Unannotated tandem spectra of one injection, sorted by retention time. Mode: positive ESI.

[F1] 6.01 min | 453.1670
```
  130.095,588
  133.087,490
  144.068,451
  149.059,451
  159.118,548
  172.126,470
  177.085,627
  199.117,529
  215.149,529
  251.125,490
  263.124,470
  277.220,999
  279.250,451
  295.077,529
  297.146,490
  301.170,588
  304.193,451
  318.154,509
  353.119,451
  375.196,490
  432.223,451
  451.301,470
```

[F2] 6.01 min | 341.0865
```
  93.066,42
  105.033,583
  106.039,46
  121.099,46
  137.095,52
  149.057,48
  150.064,54
  163.074,999
  164.078,169
  167.098,46
  171.061,58
  177.166,42
  181.120,44
  189.014,50
  259.057,54
  261.270,50
  263.234,42
  290.247,42
  296.054,54
  321.211,46
  322.308,50
  339.103,81
```

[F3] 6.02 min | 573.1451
```
  96.048,182
  149.018,182
  149.059,272
  151.062,203
  194.119,231
  196.099,196
  201.108,175
  233.078,286
  261.109,286
  288.090,182
  294.244,168
  316.121,182
  337.102,349
  349.148,175
  365.134,999
  366.138,314
  367.141,168
  399.240,210
  420.249,182
  420.673,182
  488.118,175
  538.493,188
```

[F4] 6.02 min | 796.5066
```
  125.092,426
  151.082,426
  155.099,444
  187.032,407
  202.931,426
  227.131,592
  233.191,999
  241.141,444
  243.100,462
  265.161,407
  277.207,407
  281.210,481
  311.059,444
  355.159,462
  359.179,444
  412.287,407
  453.200,407
  481.233,426
  487.279,407
  733.793,518
  779.480,462
  779.522,592
```

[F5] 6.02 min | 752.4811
```
  107.082,351
  108.061,392
  112.112,378
  118.080,378
  129.063,324
  137.057,338
  184.069,459
  204.099,324
  233.190,324
  234.196,688
  244.148,338
  277.215,837
  343.156,351
  351.207,324
  365.134,823
  369.722,432
  414.218,351
  454.750,364
  466.682,364
  484.238,459
  735.496,999
  737.507,459
```

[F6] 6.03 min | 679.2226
```
  105.033,105
  107.047,55
  197.013,53
  270.175,57
  277.214,61
  298.127,55
  307.126,53
  319.194,73
  335.224,69
  336.183,59
  336.222,73
  337.102,875
  337.201,168
  338.107,306
  362.129,75
  365.134,999
  366.137,375
  367.135,126
  391.661,51
  638.345,57
  675.308,59
  676.329,57
```

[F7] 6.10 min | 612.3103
```
  101.057,176
  105.031,271
  111.042,140
  129.051,109
  177.089,999
  178.093,140
  201.111,128
  267.158,69
  268.160,78
  273.167,369
  274.168,100
  377.194,409
  378.197,147
  401.212,502
  402.218,152
  473.269,178
  474.279,69
  505.243,121
  577.297,262
  578.299,185
  595.307,233
  596.305,88
```

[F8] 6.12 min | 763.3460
```
  146.979,78
  163.075,28
  221.052,45
  321.141,60
  365.134,120
  399.247,23
  400.252,24
  419.069,23
  421.232,999
  422.234,256
  423.237,31
  435.085,60
  760.223,22
```

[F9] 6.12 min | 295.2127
```
  107.084,123
  109.100,116
  120.093,86
  121.094,70
  137.094,135
  144.085,95
  145.102,74
  147.089,77
  147.112,113
  151.110,408
  155.105,86
  175.147,150
  176.019,74
  207.135,129
  221.148,141
  231.206,95
  241.195,175
  249.223,172
  257.249,83
  259.204,199
  277.215,999
  278.219,175
```

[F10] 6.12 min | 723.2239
```
  105.032,23
  163.072,24
  365.134,26
  381.109,999
  382.110,343
  383.108,214
  384.108,37
  415.227,21
  535.312,28
```

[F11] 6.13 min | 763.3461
```
  146.980,36
  163.073,45
  221.056,52
  321.145,71
  365.133,150
  366.138,54
  367.134,20
  377.113,38
  399.248,33
  400.252,46
  421.230,999
  422.233,270
  423.237,48
  424.236,23
  435.088,55
  437.085,58
```

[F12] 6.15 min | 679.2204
```
  163.072,25
  337.103,407
  337.200,32
  338.104,76
  365.134,999
  366.139,193
  367.141,53
```

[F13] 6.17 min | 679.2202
```
  107.084,24
  119.090,20
  133.103,27
  145.104,22
  163.078,22
  164.075,24
  165.078,25
  171.100,23
  184.069,21
  202.043,21
  337.103,430
  337.210,33
  338.105,90
  339.114,21
  365.133,999
  366.137,391
  367.139,29
  396.270,20
  452.333,20
  638.119,20
  663.423,23
```

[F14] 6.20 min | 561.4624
```
  106.069,619
  107.084,547
  110.100,571
  133.062,547
  133.096,547
  135.120,571
  149.090,571
  151.109,571
  159.113,904
  195.134,595
  201.094,595
  203.143,547
  213.894,642
  233.198,571
  251.154,619
  261.108,761
  288.100,571
  294.981,595
  351.191,547
  384.310,999
  398.263,547
  559.331,904
```

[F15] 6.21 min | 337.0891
```
  91.054,97
  109.099,81
  121.106,76
  123.012,101
  128.055,89
  139.110,81
  146.999,85
  151.148,117
  170.054,85
  177.163,81
  209.066,85
  215.024,89
  245.103,81
  270.002,85
  273.085,101
  282.145,93
  293.171,97
  318.062,81
  320.260,97
  335.124,999
  335.165,145
  335.211,145
```

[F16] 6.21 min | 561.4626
```
  95.086,999
  105.070,916
  110.100,520
  115.053,541
  119.082,458
  123.083,583
  145.104,833
  163.105,500
  190.167,479
  209.071,500
  223.175,604
  225.149,541
  231.124,479
  262.110,749
  265.182,500
  351.246,479
  365.176,458
  366.324,500
  372.261,541
  396.203,520
  458.314,583
  527.364,500
```

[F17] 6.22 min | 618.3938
```
  94.065,138
  120.079,150
  126.089,141
  138.089,194
  156.100,109
  321.241,317
  337.099,138
  338.105,103
  365.132,97
  381.121,106
  402.342,91
  420.337,115
  420.369,91
  438.355,999
  439.358,617
  440.357,132
  441.364,112
  456.363,279
  457.368,97
  567.402,88
  600.410,338
  601.413,150
```

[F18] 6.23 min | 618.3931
```
  94.064,52
  120.080,58
  121.064,59
  126.091,58
  138.089,278
  156.099,79
  261.107,62
  305.203,59
  310.265,46
  321.234,125
  337.100,191
  402.344,49
  409.344,56
  420.338,134
  438.355,999
  439.360,324
  440.360,119
  456.365,213
  457.370,62
  567.409,56
  600.407,393
  601.416,92
```

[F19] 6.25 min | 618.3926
```
  120.080,66
  126.090,69
  138.089,395
  178.999,79
  321.106,78
  321.236,147
  322.235,76
  337.103,395
  337.170,66
  338.111,91
  339.765,61
  408.344,100
  409.349,61
  420.344,95
  438.356,999
  439.362,435
  440.360,78
  456.368,162
  457.372,59
  600.408,358
  601.410,101
  602.401,79
```

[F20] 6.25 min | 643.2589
```
  105.033,89
  106.033,45
  149.058,74
  151.118,55
  239.086,47
  275.156,53
  299.106,47
  315.119,80
  317.207,78
  332.247,61
  344.354,47
  349.282,55
  365.134,999
  366.137,294
  367.138,51
  442.329,47
  455.266,47
  476.235,49
  563.393,53
  625.455,55
  640.398,254
  641.404,157
```

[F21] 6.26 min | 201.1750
```
  91.052,209
  95.084,348
  103.073,999
  108.086,200
  109.099,365
  117.090,895
  123.120,348
  125.094,287
  131.103,339
  132.114,191
  139.107,217
  145.121,269
  149.114,200
  159.133,200
  163.146,313
  164.166,235
  168.099,200
  181.084,209
  181.153,295
  182.151,191
  185.109,235
  199.131,287
```

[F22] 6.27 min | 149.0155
```
  105.033,299
  121.028,999
  123.078,98
  132.002,98
```

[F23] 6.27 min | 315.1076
```
  95.084,75
  105.031,265
  121.101,72
  149.057,999
  149.094,72
  149.811,68
  150.059,247
  177.090,104
  199.148,86
  204.020,97
  204.057,93
  205.191,68
  228.150,75
  238.094,72
  251.235,86
  261.218,75
  263.237,72
  279.231,125
  297.055,172
  313.084,54
  313.159,75
  313.273,64
```

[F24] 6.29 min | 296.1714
```
  95.087,77
  115.051,77
  121.023,276
  123.116,104
  137.133,130
  149.022,999
  149.050,127
  150.027,113
  161.095,77
  177.085,98
  177.168,125
  187.165,74
  194.124,74
  205.085,98
  231.209,80
  237.215,77
  240.228,74
  257.247,89
  261.221,113
  276.255,113
  277.214,101
  279.228,228
```

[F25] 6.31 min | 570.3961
```
  105.033,128
  109.096,77
  110.102,73
  149.021,345
  149.057,182
  165.094,89
  199.120,96
  205.082,172
  227.198,999
  228.205,124
  230.155,96
  241.107,83
  311.195,77
  313.194,89
  315.136,77
  359.271,115
  371.227,150
  522.317,83
  535.336,83
  553.392,303
  554.398,144
  568.229,137
```

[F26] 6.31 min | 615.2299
```
  105.069,94
  142.007,76
  150.011,73
  201.125,76
  212.127,76
  227.197,309
  228.206,97
  249.147,76
  269.082,76
  301.143,118
  319.222,91
  337.102,999
  337.241,85
  338.106,285
  407.288,164
  537.336,79
  539.615,76
  595.401,206
  596.406,151
  597.413,130
  598.436,79
  613.409,118
```

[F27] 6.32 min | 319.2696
```
  89.056,116
  107.040,123
  107.072,172
  112.915,135
  123.120,172
  129.049,147
  133.088,153
  135.113,129
  149.054,141
  151.095,307
  152.073,141
  152.105,123
  191.114,147
  201.162,129
  226.951,135
  259.124,165
  265.075,147
  275.079,141
  297.059,129
  299.066,245
  307.165,123
  317.206,999
```

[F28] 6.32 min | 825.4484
```
  97.101,60
  107.085,48
  125.093,90
  163.059,59
  171.100,117
  189.112,67
  227.127,450
  228.131,132
  229.134,55
  245.137,999
  246.140,143
  257.249,52
  313.272,582
  314.275,262
  315.282,75
  341.271,48
  365.138,51
  483.365,474
  484.366,171
  501.377,250
  502.381,88
  822.595,54
```

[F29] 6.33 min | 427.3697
```
  324.324,999
  325.327,233
  326.332,36
```

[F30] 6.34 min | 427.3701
```
  324.324,999
  325.328,182
  326.332,30
```

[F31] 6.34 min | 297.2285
```
  95.084,131
  107.082,98
  109.099,98
  121.098,109
  123.115,332
  124.119,112
  127.110,100
  135.117,100
  147.114,123
  153.127,167
  169.121,999
  191.138,243
  209.150,103
  219.204,117
  223.167,103
  251.239,201
  257.244,145
  261.217,193
  262.221,109
  277.215,173
  279.230,603
  280.231,106
```

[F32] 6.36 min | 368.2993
```
  95.086,52
  106.085,999
  106.111,33
  107.049,30
  107.090,45
  151.109,30
  201.162,30
  235.238,31
  271.081,30
  275.196,33
  282.165,30
  303.701,33
  307.262,168
  324.321,49
  325.203,30
  327.195,99
  345.205,84
  350.304,74
  351.307,39
  365.134,55
  366.138,577
  366.238,35
```

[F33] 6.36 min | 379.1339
```
  91.056,622
  112.964,433
  119.045,433
  163.151,414
  175.076,452
  181.139,452
  191.106,433
  196.124,697
  245.069,396
  273.253,396
  281.154,433
  283.184,377
  289.093,471
  297.246,509
  318.203,414
  337.100,622
  343.230,452
  353.198,414
  362.162,396
  363.310,999
  364.303,377
  375.140,396
```

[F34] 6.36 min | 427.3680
```
  91.056,38
  105.075,53
  177.166,35
  181.005,37
  217.072,38
  217.151,38
  218.178,37
  227.173,37
  240.981,47
  281.100,42
  318.207,57
  324.325,999
  325.327,194
  347.260,42
  367.240,37
  373.851,37
  374.186,37
  385.223,42
  389.049,37
  390.132,40
  412.372,53
  425.337,57
```

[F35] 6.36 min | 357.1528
```
  91.054,50
  105.031,414
  105.067,40
  107.012,48
  119.048,160
  120.047,42
  125.063,46
  135.076,83
  163.074,999
  177.091,206
  178.092,94
  178.122,44
  179.089,44
  228.076,52
  291.118,54
  297.236,54
  324.766,65
  332.160,50
  337.256,46
  339.342,65
  355.278,48
  355.385,44
```

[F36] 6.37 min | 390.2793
```
  95.084,731
  109.101,536
  111.112,536
  119.086,536
  125.092,488
  135.041,512
  160.123,682
  163.110,488
  177.110,512
  195.124,999
  196.124,512
  237.194,536
  243.221,536
  263.024,488
  265.234,512
  335.301,536
  336.172,731
  349.174,561
  362.200,780
  375.313,756
  376.308,707
  387.166,609
```

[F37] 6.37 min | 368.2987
```
  106.085,999
  107.087,117
  110.033,39
  138.136,42
  150.135,37
  153.090,36
  213.124,46
  251.075,45
  285.276,51
  307.258,198
  308.269,96
  323.285,37
  324.330,62
  327.192,103
  328.201,63
  345.205,37
  345.266,37
  350.305,91
  351.302,37
  365.133,66
  366.136,801
  366.303,39
```

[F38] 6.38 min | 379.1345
```
  106.039,408
  137.126,428
  141.160,489
  152.999,469
  177.107,387
  219.051,428
  227.056,449
  229.077,449
  237.117,408
  251.210,428
  275.218,449
  298.121,510
  307.189,428
  312.157,550
  337.101,999
  337.253,408
  338.103,938
  342.320,469
  349.200,408
  357.174,408
  363.306,428
  377.226,530
```

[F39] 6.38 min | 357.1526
```
  91.056,69
  105.034,200
  119.047,152
  163.044,46
  163.073,999
  164.074,48
  177.089,288
  178.092,71
  183.138,44
  209.195,46
  221.160,58
  279.222,48
  291.044,42
  292.204,44
  293.041,44
  317.204,56
  333.317,60
  338.338,288
  339.344,69
  343.244,42
  355.109,94
  355.280,90
```

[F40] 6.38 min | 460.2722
```
  123.118,95
  133.098,79
  135.120,76
  136.922,85
  155.096,76
  156.926,73
  160.120,76
  167.911,73
  172.124,73
  173.119,73
  177.114,79
  187.111,117
  195.120,136
  209.109,70
  263.245,114
  315.176,209
  363.308,999
  364.310,193
  364.382,73
  380.339,136
  423.214,79
  441.319,164
```

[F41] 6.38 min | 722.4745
```
  104.062,124
  107.047,106
  107.085,111
  143.113,106
  171.103,106
  177.113,111
  199.041,106
  199.095,147
  245.131,111
  291.232,138
  365.133,414
  368.310,106
  378.195,106
  379.151,999
  380.152,147
  381.104,111
  427.384,120
  438.341,129
  495.331,111
  657.372,115
  705.476,285
  706.479,138
```

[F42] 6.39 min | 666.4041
```
  104.107,32
  119.050,32
  124.999,202
  166.056,21
  184.072,999
  185.074,47
  186.078,32
  337.107,27
  351.168,25
  355.106,24
  365.133,48
  366.136,40
  664.456,21
```

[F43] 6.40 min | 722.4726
```
  119.084,192
  121.099,307
  125.092,207
  133.083,300
  145.096,200
  147.077,307
  169.057,223
  184.071,338
  221.139,215
  227.098,192
  247.204,307
  335.261,238
  365.135,753
  366.140,376
  379.150,999
  380.149,415
  386.295,292
  403.286,200
  427.299,200
  666.446,269
  705.477,568
  706.489,400
```

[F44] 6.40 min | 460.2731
```
  122.064,74
  165.087,120
  195.122,180
  207.096,71
  213.066,71
  227.188,83
  245.184,68
  282.078,77
  315.176,228
  363.309,999
  364.311,160
  365.321,68
  370.159,68
  379.125,74
  405.293,74
  411.371,68
  414.276,68
  423.314,97
  427.244,68
  427.281,74
  441.322,88
  443.336,71
```

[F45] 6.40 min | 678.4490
```
  149.055,74
  184.069,86
  189.118,62
  222.137,72
  291.223,67
  293.239,79
  329.278,64
  335.258,72
  337.103,681
  338.104,165
  339.106,165
  343.150,84
  344.166,74
  365.133,999
  366.138,410
  379.148,279
  380.157,109
  597.321,96
  635.385,67
  661.445,254
  662.447,116
  663.461,101
```

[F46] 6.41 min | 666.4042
```
  86.097,62
  98.981,48
  124.998,146
  135.115,47
  177.090,41
  177.113,41
  184.072,999
  185.073,121
  321.200,37
  335.189,38
  351.191,36
  365.136,84
  367.135,41
  371.163,65
  481.209,39
  499.205,36
  629.380,36
  659.950,63
  663.448,55
  663.947,57
  664.389,36
  664.446,98
```

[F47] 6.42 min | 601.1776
```
  105.032,216
  109.097,172
  111.116,153
  117.070,178
  163.073,254
  166.089,165
  188.105,185
  194.080,172
  221.134,153
  232.138,172
  261.104,165
  307.221,197
  365.133,999
  366.137,331
  369.168,159
  383.235,185
  422.362,840
  423.362,210
  440.366,375
  584.405,204
  584.447,229
  585.415,229
```

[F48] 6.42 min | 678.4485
```
  105.031,46
  107.082,122
  109.030,43
  109.064,46
  109.103,48
  115.051,44
  118.077,66
  131.081,43
  135.113,64
  151.107,59
  247.204,71
  291.228,59
  337.104,659
  338.102,136
  365.135,999
  366.138,253
  379.149,177
  380.145,46
  397.252,71
  496.405,61
  661.446,204
  662.453,120
```

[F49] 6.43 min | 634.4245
```
  135.079,159
  145.063,159
  147.079,166
  177.113,266
  199.123,194
  221.134,190
  247.208,182
  291.227,178
  309.189,170
  328.311,178
  337.102,999
  338.104,198
  365.136,190
  452.222,178
  454.351,218
  472.358,293
  614.436,143
  617.423,824
  618.432,511
  619.426,170
  632.353,143
  632.428,151
```

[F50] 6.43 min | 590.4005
```
  119.051,88
  121.063,219
  133.083,111
  135.120,84
  138.092,88
  147.084,159
  161.133,81
  177.108,270
  219.122,122
  227.116,98
  230.146,91
  255.158,105
  275.086,91
  279.230,95
  291.229,213
  319.218,145
  365.133,98
  447.263,243
  529.371,152
  573.398,999
  574.403,297
  575.400,108
```

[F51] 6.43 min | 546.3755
```
  107.049,74
  123.041,86
  133.084,157
  134.090,77
  157.121,74
  201.148,77
  221.138,123
  265.163,74
  282.245,74
  287.178,77
  291.232,106
  336.273,100
  337.100,200
  371.866,74
  386.222,74
  403.229,212
  404.231,97
  467.312,94
  485.347,86
  529.372,999
  530.372,286
  531.374,177
```

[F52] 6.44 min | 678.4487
```
  105.035,33
  111.081,34
  118.075,36
  121.066,41
  124.998,32
  133.101,34
  147.117,34
  149.053,69
  219.095,32
  240.157,37
  257.134,31
  270.113,37
  289.154,31
  337.101,393
  338.106,90
  365.134,999
  366.138,240
  371.230,33
  555.582,32
  639.832,33
  652.365,39
  661.453,120
```

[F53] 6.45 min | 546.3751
```
  121.064,67
  133.085,165
  177.110,205
  221.132,90
  253.143,64
  279.170,71
  291.230,112
  317.250,95
  335.254,120
  337.102,202
  337.276,67
  338.107,78
  359.207,62
  389.280,59
  393.292,62
  403.232,441
  404.233,67
  405.233,59
  516.824,62
  529.370,999
  530.372,561
  531.378,131
```

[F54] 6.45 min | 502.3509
```
  118.075,77
  119.084,115
  121.065,181
  133.085,190
  165.089,158
  177.112,212
  191.108,138
  221.138,144
  244.096,77
  247.205,98
  261.105,80
  291.231,121
  335.261,146
  339.168,83
  348.120,83
  359.203,643
  360.207,235
  361.219,92
  485.346,999
  486.349,373
  487.348,204
  499.340,89
```

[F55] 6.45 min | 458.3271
```
  109.105,80
  121.063,120
  133.086,120
  151.099,74
  165.088,80
  177.109,106
  178.122,77
  209.113,123
  210.119,94
  273.220,80
  291.228,151
  292.242,80
  315.178,999
  316.183,174
  317.190,128
  335.270,74
  355.245,74
  363.308,143
  421.280,88
  425.345,91
  441.317,765
  442.323,231
```

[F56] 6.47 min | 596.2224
```
  105.032,416
  106.033,65
  149.057,603
  150.060,126
  163.074,999
  164.077,147
  177.112,60
  193.085,292
  221.115,151
  276.155,37
  279.225,37
  319.221,64
  320.744,38
  341.099,406
  342.102,54
  343.170,37
  369.130,98
  399.139,141
  489.819,37
  572.385,37
  579.216,46
  594.359,48
```

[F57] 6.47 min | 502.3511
```
  121.061,83
  133.085,114
  141.108,64
  177.107,181
  209.114,86
  221.132,74
  247.204,74
  267.161,67
  271.261,64
  291.228,107
  335.263,93
  359.204,486
  360.206,186
  361.207,86
  407.334,920
  408.335,205
  424.359,258
  469.337,86
  485.345,999
  486.349,284
  499.328,129
  500.404,79
```

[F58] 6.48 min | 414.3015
```
  90.044,55
  98.073,57
  107.088,62
  121.068,62
  133.083,74
  136.108,55
  163.073,165
  165.089,177
  177.111,55
  209.115,149
  212.161,55
  227.123,110
  247.152,60
  247.205,55
  271.153,999
  272.154,125
  331.099,55
  351.227,60
  363.286,55
  397.295,288
  398.296,127
  411.201,67
```

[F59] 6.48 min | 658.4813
```
  91.054,122
  105.033,179
  125.094,102
  133.085,179
  145.099,106
  163.072,215
  177.111,106
  198.111,134
  265.145,126
  297.235,134
  309.196,122
  343.150,219
  360.169,102
  363.252,114
  365.134,999
  366.137,162
  415.206,102
  451.300,110
  453.339,134
  459.276,110
  641.482,321
  656.492,211
```

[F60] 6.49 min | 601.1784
```
  105.031,402
  106.033,174
  149.058,934
  150.062,255
  163.072,581
  164.077,396
  165.079,402
  177.110,244
  194.089,320
  195.086,255
  233.077,548
  234.074,185
  261.106,250
  283.264,212
  345.151,201
  365.133,999
  400.140,179
  503.310,239
  585.424,201
  586.382,179
  593.922,185
  594.410,196
```

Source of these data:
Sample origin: Homo sapiens
Mass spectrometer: maXis
This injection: material: skin swab
Data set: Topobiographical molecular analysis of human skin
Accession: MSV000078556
